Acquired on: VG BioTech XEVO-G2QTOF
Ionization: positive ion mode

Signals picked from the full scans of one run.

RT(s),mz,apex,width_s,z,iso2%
395,167.068,1.2e2,3,-,-
396,158.960,5.4e2,7,-,-
396,707.366,3.3e2,4,-,-
396,169.978,2.5e2,5,-,-
396,610.268,2.4e2,4,-,-
396,415.221,2.1e2,2,-,-
396,465.220,2.5e2,1,-,-
396,443.309,3.5e2,3,-,-
396,467.236,2.5e2,1,-,-
396,365.139,1.9e2,3,-,-
396,139.989,1.4e2,2,-,-
396,339.109,1.2e2,1,-,-
396,435.249,5.4e2,1,-,-
396,424.292,1.9e2,1,-,-
396,425.311,5.5e2,2,-,-
396,159.117,2.1e2,1,-,-
396,311.198,1.9e2,3,-,-
396,295.223,1.8e2,3,-,-
396,749.377,1.7e2,2,-,-
396,705.347,1.6e2,4,-,-
396,528.195,1.3e2,3,-,-
397,471.273,4.3e2,1,-,-
397,305.247,1.9e2,1,-,-
397,121.103,1.5e2,1,-,-
397,424.284,1.5e2,3,-,-
397,277.211,1.4e2,1,-,-
397,365.145,2.7e2,2,-,-
397,293.210,2.3e2,10,-,-
397,130.966,2.3e2,1,-,-
397,483.244,2.2e2,2,-,-
397,563.230,2.2e2,2,-,-
397,425.297,2.1e2,2,-,-
397,269.187,2.0e2,2,-,-
397,417.237,1.8e2,4,-,-
397,426.304,1.6e2,2,-,-
397,265.165,1.4e2,2,-,-
397,110.023,1.3e2,1,-,-
397,508.214,1.2e2,1,-,-
397,465.227,5.3e2,2,-,-
397,224.164,4.2e2,1,-,-
